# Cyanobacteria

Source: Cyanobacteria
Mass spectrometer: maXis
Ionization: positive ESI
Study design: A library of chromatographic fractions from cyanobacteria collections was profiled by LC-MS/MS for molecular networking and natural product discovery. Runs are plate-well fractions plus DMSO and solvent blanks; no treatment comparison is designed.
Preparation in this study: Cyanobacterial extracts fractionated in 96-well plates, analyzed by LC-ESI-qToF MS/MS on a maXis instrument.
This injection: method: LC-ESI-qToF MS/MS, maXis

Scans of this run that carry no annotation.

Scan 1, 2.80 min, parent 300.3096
[101.1385, 18.5%]
[140.1436, 33.9%]
[145.1031, 15.6%]
[163.0038, 16.5%]
[216.0463, 17.1%]
[219.0997, 35.4%]
[220.1038, 46.9%]
[221.1113, 100.0%]
[238.1115, 21.2%]
[240.9907, 17.1%]
[254.2590, 15.4%]
[257.2471, 24.6%]
[281.0947, 28.1%]
[284.8275, 21.2%]

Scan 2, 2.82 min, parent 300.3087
[127.0045, 58.1%]
[140.1402, 85.8%]
[145.0989, 47.6%]
[151.0080, 45.7%]
[185.0792, 52.4%]
[193.0533, 54.3%]
[202.0518, 44.8%]
[219.0760, 53.4%]
[239.0562, 66.7%]
[240.9834, 94.3%]
[253.2003, 44.8%]
[263.7251, 100.0%]
[270.1061, 47.6%]
[298.1536, 54.3%]

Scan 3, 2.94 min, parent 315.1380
[143.0308, 27.1%]
[197.1286, 39.4%]
[221.0777, 100.0%]
[228.0477, 51.7%]
[229.1219, 27.1%]
[235.1012, 27.6%]
[236.8408, 28.1%]
[237.1081, 28.1%]
[239.0903, 40.4%]
[240.9891, 30.1%]
[254.1228, 26.6%]
[258.1201, 51.7%]
[313.1122, 29.6%]
[313.1785, 40.9%]

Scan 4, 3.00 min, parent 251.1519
[117.0731, 21.6%]
[152.0321, 23.9%]
[158.0563, 23.1%]
[169.1539, 20.0%]
[179.0586, 23.5%]
[210.0969, 23.9%]
[213.0991, 20.0%]
[218.0873, 20.0%]
[233.0854, 20.0%]
[235.1348, 37.6%]
[240.0771, 22.8%]
[244.1338, 24.7%]
[249.1069, 25.1%]
[249.1461, 100.0%]

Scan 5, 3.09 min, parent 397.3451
[105.0690, 56.1%]
[123.0853, 55.1%]
[131.0442, 100.0%]
[135.0801, 49.0%]
[146.0747, 51.0%]
[159.0812, 50.0%]
[167.1073, 52.0%]
[193.0836, 52.0%]
[213.0844, 83.7%]
[228.0806, 60.2%]
[242.9409, 50.0%]
[317.1082, 56.1%]
[329.2076, 55.1%]
[343.1555, 50.0%]

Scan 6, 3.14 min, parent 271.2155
[91.0552, 57.3%]
[125.0160, 58.4%]
[140.0048, 66.3%]
[144.0941, 61.8%]
[176.1118, 59.6%]
[179.0557, 59.6%]
[179.1383, 57.3%]
[184.0732, 78.7%]
[193.0780, 69.7%]
[205.1955, 55.1%]
[227.7590, 73.1%]
[239.0602, 57.3%]
[251.1994, 100.0%]
[263.0094, 58.4%]

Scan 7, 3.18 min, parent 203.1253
[105.0712, 38.6%]
[111.0455, 31.7%]
[130.0641, 34.5%]
[142.0470, 37.9%]
[145.1115, 33.1%]
[160.0644, 34.5%]
[163.1154, 36.6%]
[174.0533, 54.5%]
[175.1519, 33.1%]
[180.9786, 32.4%]
[181.1220, 100.0%]
[184.1328, 34.5%]
[187.1292, 33.1%]
[193.0948, 35.9%]

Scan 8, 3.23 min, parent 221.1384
[100.0606, 41.9%]
[112.0523, 53.0%]
[119.0516, 41.9%]
[125.0569, 72.6%]
[128.0450, 70.1%]
[129.0514, 100.0%]
[134.9805, 44.4%]
[135.1147, 51.3%]
[162.9689, 45.3%]
[173.0361, 52.2%]
[176.0590, 46.2%]
[195.1021, 50.4%]
[219.0854, 47.9%]
[219.1377, 48.7%]

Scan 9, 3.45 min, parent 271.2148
[107.0903, 59.3%]
[117.0674, 93.8%]
[129.0651, 67.9%]
[130.0755, 66.7%]
[135.0755, 55.5%]
[143.0879, 55.5%]
[163.0087, 65.4%]
[171.0757, 100.0%]
[196.1685, 67.9%]
[216.9808, 61.7%]
[219.1172, 56.8%]
[226.0773, 70.3%]
[245.9876, 56.8%]
[269.1928, 64.2%]

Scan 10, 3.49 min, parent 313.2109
[95.0504, 28.6%]
[101.0046, 43.1%]
[119.0866, 43.9%]
[137.0955, 32.1%]
[149.0959, 36.8%]
[181.1008, 32.1%]
[219.1343, 27.8%]
[233.1170, 26.3%]
[241.1515, 27.8%]
[251.1824, 39.6%]
[261.1587, 34.5%]
[291.1116, 30.2%]
[297.1841, 100.0%]
[298.1930, 34.9%]

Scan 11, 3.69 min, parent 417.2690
[119.0853, 28.0%]
[161.0580, 16.6%]
[217.0708, 17.0%]
[219.0967, 39.7%]
[245.1123, 33.5%]
[263.1239, 16.4%]
[285.1423, 100.0%]
[330.1791, 21.5%]
[331.1493, 22.1%]
[341.1716, 15.5%]
[371.1826, 41.3%]
[372.1751, 14.9%]
[399.2123, 14.1%]
[400.2171, 16.0%]

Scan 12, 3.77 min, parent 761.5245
[107.0841, 10.7%]
[167.1101, 10.7%]
[191.0671, 19.0%]
[192.0710, 25.5%]
[229.0888, 10.7%]
[247.0188, 12.1%]
[275.0994, 11.9%]
[391.2089, 100.0%]
[392.2147, 43.6%]
[417.2174, 11.3%]
[437.1901, 39.0%]
[438.2032, 16.6%]
[691.4149, 10.7%]
[759.4335, 14.5%]

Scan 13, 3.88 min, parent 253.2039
[136.1252, 33.9%]
[156.0831, 40.0%]
[159.1213, 36.4%]
[172.0913, 33.3%]
[177.0930, 35.1%]
[179.0690, 35.8%]
[183.0835, 34.5%]
[195.1132, 35.1%]
[205.1185, 53.9%]
[220.1346, 35.8%]
[225.0398, 33.9%]
[234.1620, 37.0%]
[251.1250, 97.5%]
[251.1621, 100.0%]

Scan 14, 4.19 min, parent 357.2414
[108.9975, 54.5%]
[157.0918, 61.4%]
[192.9896, 53.5%]
[202.1564, 64.4%]
[217.0451, 50.5%]
[219.0955, 53.5%]
[265.1700, 59.4%]
[288.9181, 53.5%]
[293.1700, 83.2%]
[300.0846, 58.4%]
[300.1259, 61.4%]
[305.2054, 52.5%]
[341.2058, 100.0%]
[355.1811, 67.3%]

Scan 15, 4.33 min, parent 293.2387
[111.1167, 32.4%]
[137.0591, 33.3%]
[160.1309, 44.8%]
[193.0837, 36.8%]
[203.1763, 29.4%]
[214.9215, 39.8%]
[249.1846, 29.9%]
[259.2018, 31.4%]
[272.1607, 30.9%]
[273.2216, 34.3%]
[277.2123, 54.2%]
[278.2202, 38.8%]
[279.1526, 30.4%]
[291.1911, 100.0%]

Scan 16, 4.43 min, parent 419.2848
[193.0873, 37.8%]
[194.0908, 54.9%]
[223.0919, 21.1%]
[287.1589, 38.9%]
[288.1622, 22.2%]
[290.1464, 42.2%]
[303.1558, 22.2%]
[331.1483, 100.0%]
[332.1565, 65.6%]
[337.1180, 25.6%]
[401.2332, 26.2%]
[402.2346, 43.1%]
[403.2386, 20.8%]
[417.2215, 69.9%]

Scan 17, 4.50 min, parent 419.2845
[177.0855, 19.8%]
[178.0909, 20.2%]
[179.0658, 20.4%]
[193.0834, 23.2%]
[194.0911, 50.7%]
[219.0999, 36.8%]
[273.1464, 18.5%]
[290.1490, 44.6%]
[291.1609, 19.2%]
[307.1518, 24.8%]
[322.1333, 30.1%]
[331.1512, 100.0%]
[332.1653, 21.7%]
[417.2141, 25.1%]

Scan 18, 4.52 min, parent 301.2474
[105.0676, 55.7%]
[117.0659, 55.1%]
[131.0816, 76.1%]
[137.0907, 49.4%]
[169.0988, 56.3%]
[173.1330, 100.0%]
[185.1252, 46.0%]
[231.1320, 48.9%]
[237.1720, 50.6%]
[259.1645, 48.3%]
[281.1815, 47.2%]
[283.2036, 44.9%]
[284.2093, 49.4%]
[299.1782, 48.3%]

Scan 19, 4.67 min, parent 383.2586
[105.0670, 39.4%]
[160.9543, 34.5%]
[165.1474, 38.0%]
[180.9810, 37.3%]
[215.1696, 34.5%]
[230.8269, 36.6%]
[284.1234, 37.3%]
[288.1828, 32.4%]
[305.1705, 33.1%]
[309.2042, 42.2%]
[340.1646, 33.1%]
[358.0235, 38.7%]
[362.2082, 35.9%]
[381.1995, 100.0%]

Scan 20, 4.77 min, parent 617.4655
[103.9837, 10.4%]
[145.0255, 8.6%]
[187.0611, 7.7%]
[201.2378, 9.6%]
[229.0781, 12.7%]
[285.9373, 7.8%]
[287.1670, 7.7%]
[309.1960, 18.1%]
[311.1485, 11.6%]
[313.1813, 10.9%]
[325.0266, 8.3%]
[331.1841, 100.0%]
[332.1851, 25.2%]
[333.2044, 22.8%]

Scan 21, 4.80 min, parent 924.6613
[211.0601, 19.8%]
[229.0699, 18.1%]
[307.1578, 36.5%]
[325.1675, 38.9%]
[357.1442, 39.5%]
[358.1439, 22.5%]
[541.2448, 21.2%]
[619.3344, 25.0%]
[620.3371, 16.8%]
[637.3376, 24.6%]
[639.3925, 17.9%]
[643.3576, 31.3%]
[922.0120, 100.0%]
[923.0179, 21.6%]

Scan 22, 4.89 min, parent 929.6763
[229.0749, 17.6%]
[245.0802, 9.9%]
[247.0783, 14.2%]
[262.2487, 10.7%]
[327.1905, 11.2%]
[339.1618, 18.4%]
[347.0677, 9.4%]
[357.1451, 100.0%]
[358.1457, 28.1%]
[360.1549, 13.7%]
[405.2089, 9.4%]
[409.2452, 9.4%]
[643.3538, 27.9%]
[644.3765, 12.2%]

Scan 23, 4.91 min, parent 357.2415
[149.0541, 10.5%]
[190.0943, 7.1%]
[215.1027, 4.5%]
[216.1110, 4.7%]
[229.1186, 51.8%]
[230.1243, 6.0%]
[269.1485, 10.2%]
[270.1581, 100.0%]
[271.1609, 21.9%]
[287.1584, 6.4%]
[311.1601, 28.1%]
[312.1634, 5.7%]
[325.1666, 4.7%]
[355.1565, 7.3%]

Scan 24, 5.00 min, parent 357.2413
[189.0849, 8.6%]
[193.0823, 4.7%]
[201.0857, 4.4%]
[229.1188, 12.8%]
[230.1226, 9.4%]
[268.1785, 4.5%]
[269.1475, 4.7%]
[270.1589, 14.1%]
[281.1519, 5.2%]
[311.1609, 100.0%]
[312.1658, 18.2%]
[314.1710, 4.3%]
[339.1895, 13.8%]
[355.1511, 4.8%]

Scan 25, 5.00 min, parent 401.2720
[167.0665, 45.7%]
[179.0641, 18.2%]
[209.0398, 18.5%]
[219.0964, 28.1%]
[274.1540, 45.1%]
[285.2011, 20.0%]
[286.1380, 17.3%]
[287.1549, 18.2%]
[303.1502, 17.6%]
[315.1538, 100.0%]
[355.1565, 21.8%]
[355.1857, 23.3%]
[383.2217, 19.7%]
[399.2100, 27.7%]

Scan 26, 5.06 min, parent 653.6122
[164.0753, 4.7%]
[175.0230, 4.3%]
[231.0905, 4.4%]
[313.0995, 4.9%]
[318.6537, 4.1%]
[336.2492, 19.2%]
[337.1984, 6.2%]
[337.2524, 4.0%]
[338.2645, 100.0%]
[339.1916, 9.4%]
[339.2699, 21.5%]
[340.2637, 6.0%]
[433.2452, 4.0%]
[519.2689, 4.3%]

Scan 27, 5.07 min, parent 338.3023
[107.0861, 8.5%]
[110.9679, 7.2%]
[125.0628, 6.8%]
[137.0593, 42.7%]
[137.1350, 7.2%]
[157.0570, 7.9%]
[178.0187, 7.4%]
[234.1408, 7.0%]
[249.1845, 7.2%]
[277.1791, 100.0%]
[277.9603, 7.1%]
[323.1941, 10.9%]
[323.2350, 10.0%]
[336.2516, 10.0%]

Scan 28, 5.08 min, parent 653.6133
[121.0667, 4.2%]
[183.0460, 4.6%]
[242.8852, 5.0%]
[316.2796, 5.5%]
[336.2487, 4.9%]
[338.2647, 100.0%]
[339.1923, 8.0%]
[339.2661, 22.4%]
[341.2077, 4.9%]
[343.1827, 5.6%]
[357.1413, 7.0%]
[357.1971, 4.6%]
[364.2120, 13.3%]
[441.6741, 4.7%]

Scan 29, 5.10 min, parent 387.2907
[95.0096, 20.7%]
[153.0940, 19.5%]
[196.0318, 21.5%]
[240.9937, 19.5%]
[259.9747, 18.8%]
[266.9784, 20.7%]
[309.2005, 86.6%]
[310.2061, 22.6%]
[331.1151, 19.5%]
[337.7209, 19.9%]
[357.2008, 27.2%]
[358.2096, 21.1%]
[385.1956, 85.1%]
[385.2270, 100.0%]

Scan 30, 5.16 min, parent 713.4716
[335.1631, 8.8%]
[361.1718, 8.4%]
[363.2109, 100.0%]
[364.2161, 24.7%]
[371.2169, 10.7%]
[375.2495, 16.3%]
[376.2144, 8.0%]
[377.2312, 9.7%]
[379.1764, 30.3%]
[380.1889, 9.4%]
[384.2218, 8.2%]
[385.1870, 15.4%]
[398.1894, 13.7%]
[574.4586, 8.2%]

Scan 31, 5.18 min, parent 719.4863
[140.0873, 9.9%]
[272.1443, 9.5%]
[345.1990, 11.5%]
[363.2136, 100.0%]
[364.2124, 13.6%]
[365.2230, 14.6%]
[379.1898, 17.6%]
[383.2174, 99.4%]
[384.2206, 14.0%]
[385.1984, 21.0%]
[386.1974, 9.7%]
[387.2108, 20.0%]
[388.1398, 9.9%]
[403.2355, 16.1%]

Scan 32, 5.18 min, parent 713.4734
[211.0729, 13.9%]
[229.1187, 12.0%]
[315.1244, 15.9%]
[363.2105, 100.0%]
[364.2150, 12.9%]
[365.2219, 11.8%]
[373.1797, 14.5%]
[375.2509, 16.3%]
[379.1803, 14.5%]
[383.2139, 13.7%]
[397.1800, 14.5%]
[401.2328, 16.9%]
[403.2493, 15.5%]
[407.1938, 14.3%]

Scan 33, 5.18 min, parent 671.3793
[227.1587, 8.6%]
[334.2124, 11.0%]
[335.2126, 8.6%]
[336.2504, 25.4%]
[340.1894, 11.3%]
[341.2131, 11.3%]
[357.1963, 14.2%]
[358.2121, 8.8%]
[363.2123, 100.0%]
[364.2146, 19.4%]
[379.1731, 8.9%]
[387.1767, 10.3%]
[593.2703, 27.3%]
[621.2746, 10.3%]

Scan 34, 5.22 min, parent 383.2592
[133.0664, 79.8%]
[187.1116, 50.4%]
[207.0961, 100.0%]
[219.0960, 67.9%]
[221.1044, 48.6%]
[250.1188, 46.8%]
[251.1343, 46.8%]
[259.1923, 54.1%]
[293.1335, 66.9%]
[307.1661, 56.9%]
[324.6893, 51.4%]
[360.2225, 61.4%]
[366.2413, 47.7%]
[381.0140, 53.2%]

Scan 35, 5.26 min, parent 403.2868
[101.0004, 8.8%]
[149.9799, 8.8%]
[169.0837, 8.8%]
[179.1196, 8.6%]
[205.1241, 8.5%]
[273.1464, 12.4%]
[275.1204, 21.8%]
[303.1598, 11.1%]
[355.1629, 25.5%]
[356.1525, 9.1%]
[383.2210, 15.3%]
[385.2333, 10.2%]
[400.2152, 17.2%]
[401.2241, 100.0%]

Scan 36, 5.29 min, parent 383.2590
[105.0647, 72.0%]
[115.0508, 67.6%]
[116.0607, 73.5%]
[147.0812, 73.5%]
[153.0173, 73.5%]
[172.1328, 75.0%]
[174.0154, 72.0%]
[225.0783, 72.0%]
[227.1613, 79.4%]
[233.1425, 80.9%]
[234.1281, 67.6%]
[309.1990, 100.0%]
[324.8177, 66.2%]
[353.8849, 69.1%]

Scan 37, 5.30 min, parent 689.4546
[190.0931, 10.2%]
[191.0672, 12.6%]
[213.1262, 10.6%]
[231.0967, 58.2%]
[232.0970, 11.1%]
[339.1935, 27.6%]
[340.1940, 25.7%]
[357.1510, 29.4%]
[357.2014, 100.0%]
[358.2050, 16.7%]
[359.1988, 9.6%]
[360.2193, 14.2%]
[363.2103, 9.9%]
[379.1784, 9.5%]

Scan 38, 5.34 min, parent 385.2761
[61.9240, 7.4%]
[107.9673, 6.7%]
[109.0973, 6.3%]
[112.8776, 7.0%]
[173.0064, 5.9%]
[177.0163, 6.1%]
[243.0402, 6.1%]
[297.1028, 6.5%]
[307.0962, 7.8%]
[309.2057, 18.1%]
[325.1906, 6.3%]
[344.7168, 6.5%]
[369.2551, 6.5%]
[383.2178, 100.0%]

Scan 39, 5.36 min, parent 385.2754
[133.0614, 7.0%]
[159.1164, 7.2%]
[171.0799, 8.2%]
[237.0766, 6.8%]
[243.1931, 6.8%]
[261.1473, 7.0%]
[291.1129, 7.0%]
[303.0639, 6.9%]
[307.0859, 6.8%]
[322.2124, 7.2%]
[352.1880, 6.6%]
[379.7137, 7.3%]
[383.2164, 100.0%]
[383.4382, 7.3%]

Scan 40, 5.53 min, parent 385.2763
[133.0593, 14.4%]
[201.0998, 9.2%]
[219.0969, 12.6%]
[229.1208, 10.5%]
[229.1553, 12.1%]
[231.1329, 10.9%]
[275.1653, 9.5%]
[293.1738, 13.7%]
[299.1598, 16.8%]
[321.2058, 15.1%]
[339.2117, 10.7%]
[367.2417, 11.1%]
[383.2186, 100.0%]
[383.2882, 11.4%]

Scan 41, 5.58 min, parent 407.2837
[143.0854, 16.4%]
[163.1204, 17.9%]
[194.0749, 17.9%]
[269.1125, 17.6%]
[272.3119, 17.6%]
[333.1808, 17.3%]
[335.1520, 18.2%]
[355.1548, 20.1%]
[387.2475, 47.7%]
[388.2477, 23.1%]
[389.2512, 24.3%]
[404.2478, 36.8%]
[405.1792, 20.1%]
[405.2574, 100.0%]

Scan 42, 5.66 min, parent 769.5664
[219.0975, 6.5%]
[220.1055, 4.9%]
[315.1518, 11.8%]
[385.2334, 84.3%]
[386.2372, 28.5%]
[387.2361, 6.3%]
[388.2539, 3.7%]
[403.2449, 18.0%]
[404.2485, 13.7%]
[405.2562, 3.3%]
[407.2399, 100.0%]
[408.2408, 36.2%]
[409.2480, 10.4%]
[409.2835, 7.5%]

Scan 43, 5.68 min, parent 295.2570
[105.0692, 15.1%]
[123.1156, 20.8%]
[125.0962, 20.6%]
[135.1134, 16.7%]
[155.1067, 16.7%]
[165.0916, 18.2%]
[167.1050, 22.5%]
[171.1008, 20.8%]
[177.1279, 21.4%]
[189.1204, 15.5%]
[231.2089, 23.1%]
[259.2046, 16.1%]
[277.2148, 100.0%]
[278.2173, 22.4%]

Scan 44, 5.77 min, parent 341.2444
[67.9333, 19.7%]
[131.0876, 23.4%]
[143.0809, 19.7%]
[159.0789, 21.2%]
[205.1731, 22.3%]
[229.1160, 28.6%]
[231.9445, 20.4%]
[233.1485, 34.9%]
[239.1899, 26.0%]
[271.2155, 20.8%]
[277.1760, 24.2%]
[279.1939, 27.9%]
[325.2113, 43.5%]
[339.1899, 100.0%]

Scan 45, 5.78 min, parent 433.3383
[50.9620, 17.9%]
[193.0148, 16.5%]
[201.1269, 17.2%]
[223.1276, 16.2%]
[229.1552, 29.0%]
[251.1273, 17.5%]
[259.1221, 16.8%]
[271.1255, 24.9%]
[357.1835, 32.3%]
[359.2155, 48.5%]
[364.1926, 19.5%]
[365.7172, 17.2%]
[430.1604, 17.9%]
[431.2737, 100.0%]

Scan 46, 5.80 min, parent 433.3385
[164.9867, 48.2%]
[225.0552, 47.3%]
[256.1703, 48.2%]
[258.0660, 46.4%]
[271.1286, 92.8%]
[275.0880, 52.7%]
[311.2050, 44.6%]
[313.1531, 44.6%]
[341.2057, 74.1%]
[359.2285, 100.0%]
[374.1463, 49.1%]
[403.2483, 44.6%]
[413.3008, 68.7%]
[431.2710, 95.5%]

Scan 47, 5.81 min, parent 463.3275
[111.0792, 51.8%]
[161.0177, 47.3%]
[165.0881, 66.1%]
[199.1189, 50.9%]
[276.1585, 54.5%]
[303.2341, 47.3%]
[333.2194, 49.1%]
[357.1781, 61.6%]
[375.1947, 56.2%]
[385.2387, 100.0%]
[389.2243, 58.9%]
[460.2597, 51.8%]
[460.7675, 71.4%]
[461.2843, 99.1%]

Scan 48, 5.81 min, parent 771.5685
[311.1305, 17.7%]
[361.1855, 16.6%]
[377.1860, 15.9%]
[385.2354, 96.1%]
[386.2360, 26.3%]
[387.2421, 21.1%]
[403.2458, 20.6%]
[404.2501, 30.1%]
[407.2398, 100.0%]
[408.2453, 29.9%]
[409.2371, 15.6%]
[409.2884, 16.1%]
[413.2285, 35.8%]
[434.2974, 19.3%]

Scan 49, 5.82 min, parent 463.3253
[172.7869, 57.3%]
[206.1235, 59.6%]
[209.1187, 59.6%]
[211.1398, 61.8%]
[221.1369, 59.6%]
[247.2035, 62.9%]
[281.1052, 71.9%]
[323.1388, 60.7%]
[375.1895, 58.4%]
[385.2312, 76.4%]
[390.2223, 59.6%]
[442.1935, 76.4%]
[460.2792, 69.6%]
[460.7777, 100.0%]

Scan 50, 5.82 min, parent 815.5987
[173.0931, 42.4%]
[217.1216, 48.5%]
[229.0769, 43.2%]
[243.0933, 37.9%]
[315.1851, 40.9%]
[317.1598, 54.5%]
[385.2375, 100.0%]
[386.2327, 67.4%]
[397.2359, 37.1%]
[401.0411, 40.9%]
[424.0402, 47.0%]
[433.2939, 55.3%]
[501.2061, 36.4%]
[813.5169, 37.1%]

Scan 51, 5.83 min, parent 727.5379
[241.2443, 7.7%]
[266.7284, 8.4%]
[291.0997, 7.5%]
[341.0615, 7.7%]
[361.2371, 9.6%]
[363.2090, 18.7%]
[363.2457, 13.0%]
[365.2039, 7.7%]
[369.2435, 27.5%]
[370.8850, 8.4%]
[385.2330, 100.0%]
[386.2371, 34.9%]
[395.1601, 7.7%]
[516.2347, 7.4%]

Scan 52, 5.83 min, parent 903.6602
[135.0803, 60.3%]
[172.9962, 67.1%]
[203.1001, 60.3%]
[297.1925, 89.1%]
[385.2365, 100.0%]
[399.2178, 63.0%]
[452.2484, 68.5%]
[577.7413, 64.4%]
[628.1498, 61.7%]
[710.4207, 64.4%]
[881.7462, 69.9%]
[883.4313, 75.4%]
[890.0216, 74.0%]
[899.6205, 98.7%]

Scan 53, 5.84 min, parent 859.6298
[126.1000, 28.7%]
[137.0651, 29.2%]
[169.0116, 28.7%]
[341.1127, 32.3%]
[363.1903, 34.4%]
[395.2587, 26.6%]
[433.2907, 100.0%]
[445.2158, 33.3%]
[448.3162, 30.7%]
[478.2169, 29.7%]
[501.2993, 27.1%]
[502.3515, 29.7%]
[581.1476, 25.5%]
[855.9572, 32.8%]

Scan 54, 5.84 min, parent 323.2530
[123.1141, 6.7%]
[128.9814, 7.1%]
[193.0831, 100.0%]
[194.0854, 26.4%]
[197.1509, 8.2%]
[207.0940, 12.4%]
[262.1035, 6.7%]
[277.2111, 9.0%]
[287.2008, 6.9%]
[289.2065, 6.9%]
[291.0757, 7.8%]
[320.6782, 6.7%]
[321.2009, 6.9%]
[321.2363, 18.5%]

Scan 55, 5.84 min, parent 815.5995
[111.8755, 24.0%]
[251.1628, 41.6%]
[275.1703, 28.1%]
[385.2335, 100.0%]
[386.2362, 46.2%]
[403.2479, 35.3%]
[419.2344, 32.6%]
[433.2900, 68.3%]
[434.2961, 33.0%]
[454.1461, 25.3%]
[455.3133, 26.7%]
[473.2162, 24.4%]
[483.9836, 28.1%]
[730.3930, 28.1%]

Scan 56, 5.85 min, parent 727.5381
[215.0589, 13.6%]
[223.1215, 12.2%]
[285.0816, 12.0%]
[361.2227, 14.4%]
[363.2052, 20.0%]
[363.2486, 14.0%]
[364.2475, 14.6%]
[365.2194, 14.6%]
[369.2396, 26.0%]
[370.2451, 13.2%]
[385.2309, 100.0%]
[386.2300, 13.4%]
[404.2477, 14.4%]
[433.2807, 21.2%]

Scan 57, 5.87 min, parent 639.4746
[133.1029, 53.1%]
[145.0589, 64.3%]
[180.0883, 56.1%]
[213.0964, 57.1%]
[318.2134, 65.3%]
[319.2189, 54.1%]
[335.2242, 78.6%]
[343.2200, 100.0%]
[357.1812, 53.1%]
[385.2344, 99.0%]
[397.1686, 57.1%]
[463.2730, 61.2%]
[463.7740, 81.7%]
[637.3265, 70.4%]

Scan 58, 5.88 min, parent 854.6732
[161.0683, 100.0%]
[167.1102, 71.0%]
[168.1125, 66.7%]
[211.0531, 63.8%]
[213.0935, 62.3%]
[256.0780, 75.4%]
[297.0828, 63.8%]
[385.2233, 97.1%]
[391.0484, 75.4%]
[397.0179, 66.7%]
[472.2171, 65.2%]
[511.2682, 63.8%]
[808.2543, 71.0%]
[840.1990, 63.8%]

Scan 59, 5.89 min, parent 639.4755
[161.0987, 42.9%]
[171.1194, 47.9%]
[199.1123, 42.0%]
[239.1009, 46.2%]
[343.2254, 89.1%]
[344.2271, 100.0%]
[359.1815, 45.4%]
[376.2051, 40.3%]
[385.2380, 63.0%]
[386.2423, 55.5%]
[419.2223, 46.2%]
[481.2735, 43.7%]
[488.2232, 45.4%]
[526.5375, 48.7%]

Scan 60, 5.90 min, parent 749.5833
[219.0969, 10.6%]
[383.2249, 2.8%]
[385.2342, 100.0%]
[386.2374, 32.3%]
[387.2448, 7.9%]
